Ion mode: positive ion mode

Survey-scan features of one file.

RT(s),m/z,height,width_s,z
1967,142.097,2.4e4,29,-
1967,394.321,9.0e3,33,-
1969,469.353,3.4e4,37,-
1969,992.902,9.5e3,40,-
1971,993.332,1.8e4,11,-
1971,1240.689,1.1e4,36,-
1971,469.362,3.9e3,20,-
1973,609.262,1.5e4,37,-
1975,377.041,3.8e4,29,-
1975,540.934,3.7e3,15,-
1977,681.144,2.2e4,9,-
1977,142.097,2.1e4,38,-
1977,812.418,9.4e3,16,-
1980,697.139,2.7e4,11,1
1980,541.281,1.9e4,66,-
1982,1241.442,9.3e3,42,-
1984,379.038,2.7e4,14,-
1984,993.955,1.4e4,27,-
1984,570.324,1.2e4,16,-
1987,381.035,1.5e4,106,-
1987,726.359,8.7e3,59,-
1987,280.248,7.8e3,79,-
1989,188.019,9.3e3,33,-
1989,466.293,3.9e3,9,-
1991,810.398,2.3e4,211,-
1991,142.097,2.0e4,11,-
1991,235.182,1.7e4,9,-
1991,992.700,7.5e3,51,-
1991,521.092,5.3e3,13,-
1998,266.232,2.7e4,9,-
2000,651.134,3.3e4,11,-
2002,382.029,1.1e4,48,-
2004,394.337,1.1e4,11,-
2006,609.260,1.4e4,103,-
2006,818.411,6.2e3,16,-
2006,235.183,4.3e3,16,-
2008,377.041,4.0e4,50,-
2008,449.266,1.5e4,28,-
2011,142.097,2.7e4,7,-
2011,810.899,1.5e4,16,-
2013,376.042,1.7e4,7,-
2013,610.210,1.3e4,27,-
2015,188.019,9.1e3,46,-
2017,224.185,1.3e4,28,-
2017,715.553,9.3e3,99,-
2022,235.165,1.3e4,44,-
2026,681.119,1.4e4,8,-
2028,810.432,1.1e4,17,-
2028,378.042,7.3e3,90,-
2030,469.353,4.0e4,66,-
2030,266.232,3.3e4,39,-
2032,236.184,3.3e4,74,-
2032,376.042,1.7e4,19,-
2032,224.185,1.5e4,7,-
2034,812.442,2.5e4,11,-
2037,304.641,8.0e3,50,-
2039,318.300,1.5e4,9,-
2039,812.422,9.1e3,19,-
2039,1103.701,8.0e3,48,-
2039,304.637,4.8e3,22,-
2041,810.900,2.1e4,15,-
2041,825.390,8.9e3,22,-
2041,540.620,7.2e3,29,-
2043,188.019,1.0e4,22,-
2045,553.260,9.1e3,34,-
2045,609.299,8.8e3,123,-
2048,379.038,2.8e4,40,-
2048,1003.820,1.7e4,88,-
2048,1120.727,1.3e4,18,-
2048,381.035,1.2e4,29,-
2050,469.353,3.9e4,9,-
2050,612.207,1.5e4,162,-
2052,377.041,4.1e4,27,-
2054,376.043,1.4e4,16,-
2054,415.197,1.2e4,27,-
2057,142.097,2.1e4,25,-
2057,1140.653,6.9e3,14,-
2059,280.248,7.8e3,23,-
2059,610.260,5.0e3,20,-
2059,1004.267,3.4e3,27,-
2061,377.041,4.2e4,16,-
2061,143.118,5.6e3,23,-
2061,610.268,3.5e3,18,-
2066,1004.572,2.9e4,57,-
2066,304.641,1.1e4,27,-
2066,188.021,4.5e3,14,-
2068,142.097,2.0e4,23,-
2070,394.329,8.0e3,30,-
2073,786.600,6.4e3,11,-
2073,188.019,6.2e3,23,-
2075,379.038,2.3e4,25,-
2077,1004.823,1.9e4,55,-
2079,381.035,1.1e4,32,-
2082,1004.322,4.2e4,50,-
2082,1004.070,2.6e4,62,-
2082,1276.917,2.3e4,21,2
2082,1276.666,1.6e4,23,2
2082,1132.736,1.1e4,66,-
2082,382.029,8.6e3,123,-
2084,266.232,3.5e4,59,-
2084,142.097,2.2e4,21,-
2084,143.118,7.6e3,41,-
2089,541.281,2.3e4,32,-
2089,188.019,1.0e4,32,-
2091,1103.697,5.4e3,9,-
2094,1237.684,1.4e4,9,3
2094,379.030,5.2e3,12,-
2096,377.041,3.4e4,21,-
2096,1029.524,8.2e3,21,-
2098,236.184,3.1e4,18,-
2098,812.418,7.2e3,14,-
2098,391.284,6.9e3,18,-
2100,609.263,1.5e4,125,-
2103,379.038,2.8e4,24,-
2103,726.359,8.6e3,96,-
2105,469.353,4.2e4,55,-
2109,377.041,3.6e4,11,-
2111,394.328,1.2e4,27,-
2111,843.453,8.3e3,44,-
2114,142.098,1.8e4,13,-
2114,610.263,4.7e3,24,-
2118,142.097,2.2e4,31,-
2118,933.633,1.1e4,87,-
2118,224.185,7.5e3,15,-
2118,143.118,5.8e3,46,-
2118,304.636,4.8e3,49,-
2122,1139.650,1.3e4,81,-
2122,1103.699,7.8e3,20,-
2124,377.041,4.1e4,33,-
2124,469.353,4.0e4,22,1
2127,249.206,1.2e4,111,-
2127,732.552,8.0e3,20,-
2129,714.550,2.0e4,215,-
2129,914.510,1.8e4,9,1
2129,609.263,1.6e4,57,-
2129,553.261,1.1e4,9,-
2129,236.185,5.4e3,20,-
2131,266.232,2.7e4,22,-
2131,607.264,1.4e4,56,-
2131,1140.652,1.0e4,48,-
2131,391.284,8.2e3,55,-
2131,810.448,7.0e3,74,-
2131,540.935,6.8e3,17,-
2131,235.183,5.7e3,22,-
2133,415.197,1.2e4,62,-
2135,198.185,7.1e3,37,-
2140,810.433,9.3e3,22,-
2140,235.165,6.1e3,15,-
2140,347.076,5.8e3,13,-
2142,236.184,4.0e4,35,-
2142,142.097,2.2e4,24,-
2142,224.185,9.5e3,66,-
2144,826.422,2.3e4,13,1
2144,249.206,1.4e4,17,-
2144,841.404,7.8e3,11,-
2146,809.395,3.4e4,18,-
2146,823.374,3.2e4,16,1
2146,376.043,1.6e4,13,-
2146,553.595,7.1e3,24,-
2148,189.017,7.3e3,17,-
2151,266.232,4.2e4,20,-
2151,1102.697,1.9e4,232,-
2151,591.498,6.8e3,27,-
2153,1455.745,2.2e4,16,3
2153,1102.306,1.1e4,16,-
2153,757.558,8.8e3,9,-
2153,610.268,4.7e3,16,-
2155,1091.814,3.6e4,14,-
2155,1101.551,2.0e4,11,2
2155,810.899,1.5e4,81,-
2158,142.097,2.2e4,20,-
2160,659.362,3.3e4,11,-
2162,811.381,7.8e3,48,-
2166,188.019,8.5e3,48,-
2169,377.041,4.1e4,35,-
2169,376.042,1.6e4,9,-
2169,810.448,5.6e3,15,-
2171,280.248,2.6e4,11,-
2171,756.553,8.9e3,61,-
2171,294.263,8.8e3,15,-
2173,266.235,1.1e4,10,-
2175,810.399,1.8e4,35,-
2175,189.018,6.6e3,17,-
2177,280.243,4.2e3,17,-
2179,762.210,3.3e4,13,1
2179,995.454,1.4e4,11,-
2179,753.551,1.1e4,74,-
2179,266.228,1.1e4,19,-
2179,382.029,9.0e3,11,-
2181,418.222,3.0e4,13,-
2181,621.353,1.6e4,8,-
2181,810.433,1.2e4,26,-
2181,294.264,1.2e4,13,-
2181,553.260,8.5e3,9,-
2183,236.184,3.7e4,38,-
2183,915.603,1.5e4,44,-
2183,933.634,1.4e4,26,-
2188,609.299,8.1e3,87,-
2190,142.097,2.3e4,30,-
2192,253.078,1.7e4,11,-
2194,379.038,3.8e4,47,-
2194,861.359,3.5e4,14,-
2194,506.156,2.1e4,7,-
2195,776.717,3.2e4,9,-
2195,1124.680,3.0e4,33,-
2195,294.112,2.9e4,7,-
2195,1495.719,2.9e4,12,-
2197,253.091,4.5e4,14,-
2197,253.079,2.2e4,9,-
2197,394.332,1.9e4,14,-
2197,1140.652,1.7e4,31,-
2197,380.028,1.3e4,16,-
2201,609.264,2.2e4,72,1
2201,811.381,7.4e3,9,-
2204,553.261,1.4e4,24,-
2206,469.353,4.1e4,24,-
2206,249.206,1.5e4,19,-
2208,236.184,3.5e4,20,-
2210,476.277,3.0e4,9,1
2214,812.416,8.8e3,17,-
2216,540.936,5.0e3,11,-
2217,143.118,6.0e3,31,-
2217,740.494,5.1e3,11,-
2219,266.232,4.0e4,18,-
2219,379.038,3.1e4,18,-
2219,551.351,8.1e3,14,-
2221,810.448,5.2e3,25,-
2223,376.034,4.3e4,46,-
2223,394.317,8.6e3,16,-
2224,142.097,1.9e4,31,-
2224,1495.720,1.3e4,105,-
2224,380.023,8.5e3,20,-
2224,540.600,6.7e3,22,-
2226,609.263,1.9e4,20,-
2226,377.033,5.3e3,41,-
2226,782.536,4.6e3,22,-
2228,551.852,8.6e3,14,-
2230,377.041,4.1e4,12,-
2230,249.206,1.7e4,12,-
2230,382.029,9.2e3,23,-
2230,224.185,8.6e3,92,-
2233,810.899,1.7e4,21,-
2233,810.933,6.4e3,9,-
2235,377.041,3.7e4,21,-
2235,188.019,8.4e3,55,-
2237,376.043,1.5e4,15,-
2237,787.603,9.2e3,23,-
2237,253.088,7.5e3,25,-
2237,610.266,5.6e3,27,-
2239,391.284,6.4e3,17,-
2239,540.933,4.5e3,17,-
2243,812.420,9.4e3,44,-
2243,143.118,4.8e3,16,-
2245,236.184,3.6e4,40,-
2245,379.038,2.8e4,29,-
2245,509.287,8.6e3,23,-
2245,726.359,8.0e3,29,-
2247,476.277,3.2e4,10,1
2247,714.551,1.2e4,25,-
2247,143.118,7.9e3,14,-
2247,361.091,7.2e3,18,-
2247,932.610,6.7e3,16,-
2249,810.433,8.8e3,20,-
2251,280.248,8.9e3,85,-
2251,843.453,6.2e3,23,-
2253,551.351,6.9e3,16,-
2255,1103.699,7.9e3,90,-
2257,380.023,5.9e3,49,-
2258,810.377,2.1e4,825,-
2258,376.029,2.0e4,281,-
2258,403.138,1.1e4,13,-
2258,553.595,6.4e3,15,-
2258,189.018,4.9e3,16,-
2260,415.197,1.0e4,15,-
2260,405.209,5.6e3,23,-
2260,1101.633,3.9e3,21,-
2262,811.402,1.1e4,15,-
2264,266.232,2.9e4,6,-
2266,377.041,3.6e4,19,-
2268,378.026,1.6e4,176,-
2272,376.043,1.6e4,16,-
2274,740.493,8.4e3,49,-
2276,266.232,4.0e4,16,-
2276,394.327,7.0e3,25,-
2278,469.353,4.3e4,71,-
2278,741.525,2.9e4,227,-
2278,609.264,1.7e4,51,-
2278,553.261,7.3e3,12,-
2278,736.461,6.0e3,68,-
2278,189.017,5.8e3,18,-
2280,540.599,6.4e3,22,-
2280,812.417,6.1e3,18,-
2282,142.097,2.0e4,22,-
2284,236.184,3.0e4,18,-
2284,470.357,2.2e4,86,-
2284,394.331,8.6e3,12,-
2286,609.263,1.4e4,16,-
2286,810.934,7.1e3,18,-
2286,198.185,6.1e3,30,-
2286,782.467,5.5e3,8,-
2288,376.042,1.7e4,16,-
2288,142.098,1.1e4,8,-
2288,818.411,8.3e3,14,-
2288,782.587,5.8e3,14,-
2290,249.206,1.3e4,34,-
2294,622.273,1.4e4,81,-
2298,391.284,7.6e3,29,-
2298,359.076,4.6e3,10,-
2302,737.494,4.3e4,163,-
2302,236.184,3.5e4,26,-
2302,810.432,1.2e4,52,-
2302,1125.682,9.3e3,8,-
2302,143.118,7.2e3,85,-
2304,405.209,5.5e3,20,-
2304,610.263,3.8e3,18,-
2306,615.404,2.9e4,20,1
2306,142.097,2.1e4,18,-
2306,1133.739,1.1e4,52,-
2310,189.018,5.9e3,58,-
2310,610.304,4.2e3,17,-
2312,609.263,1.7e4,29,-
2312,188.019,8.0e3,41,-
2312,540.599,6.7e3,64,-
2312,361.091,6.6e3,43,-
2314,249.206,1.6e4,26,-
2318,142.097,1.7e4,27,-
2318,254.089,5.6e3,16,-
2320,612.207,1.4e4,102,-
2320,249.206,1.4e4,33,-
2320,1125.681,8.1e3,39,-
2322,304.637,4.8e3,37,-
2324,142.097,2.1e4,10,-
2324,540.934,6.6e3,27,-
2327,738.497,1.2e4,111,-
2327,551.351,1.2e4,10,-
2327,570.325,6.3e3,37,-
2327,736.466,4.8e3,25,-
2328,236.184,3.5e4,19,-
2328,266.232,3.0e4,10,-
2328,380.023,4.3e3,33,-
2331,304.641,1.2e4,84,-
2331,611.269,3.8e3,23,-
2335,253.086,2.6e4,31,-
2335,541.615,9.6e3,8,-
2335,736.506,5.3e3,17,-
2335,742.528,4.7e3,13,-
2337,621.270,3.1e4,136,-
2337,541.281,2.7e4,31,-
2339,266.232,3.0e4,29,-
2339,198.185,6.2e3,10,-
2339,1119.661,6.2e3,17,-
2341,379.038,3.4e4,8,-
2341,236.186,4.0e3,19,-
2343,377.041,4.2e4,56,-
2343,470.357,2.0e4,77,-
2343,376.042,1.6e4,17,-
2343,609.263,1.6e4,15,1
2343,280.248,8.0e3,8,-
2343,811.883,3.7e3,19,-
2345,142.098,1.7e4,12,-
2345,553.261,6.0e3,28,-
2347,932.610,7.2e3,25,1
2347,740.493,7.1e3,25,-
2347,377.032,4.7e3,12,-
2349,236.184,3.7e4,43,-
2353,379.038,2.4e4,17,-
2353,609.263,1.4e4,15,-
2353,143.118,7.0e3,77,-
2356,224.185,8.1e3,17,-
2358,787.604,1.0e4,90,-
2360,1102.568,4.1e4,13,2
2360,1102.317,1.4e4,13,-
2360,1469.754,1.2e4,11,3
2360,189.017,4.7e3,15,-
2360,359.076,4.0e3,15,-
2362,188.019,1.1e4,43,-
2362,782.535,7.4e3,165,-
2364,142.097,2.2e4,46,-
2364,253.086,1.9e4,15,-
2364,843.454,8.7e3,34,-
2366,266.232,2.8e4,13,-
2366,304.641,9.0e3,58,-
2366,280.248,8.2e3,15,-
2366,382.029,8.1e3,17,-
2366,742.529,5.8e3,20,-
2366,737.467,3.8e3,24,-
2369,915.604,2.8e4,237,-
2373,378.030,2.0e4,12,-
2375,142.097,1.7e4,6,-
2377,599.394,3.6e4,13,-
2377,1495.709,1.4e4,70,-
2377,784.574,7.0e3,53,-
2377,540.934,6.9e3,24,-
2377,714.550,4.8e3,22,-
2379,299.705,1.2e4,7,-
2380,266.232,2.5e4,19,-
2380,810.432,1.4e4,65,-
2380,610.267,6.1e3,35,-
2382,672.416,3.6e4,11,-
2382,655.389,3.1e4,9,-
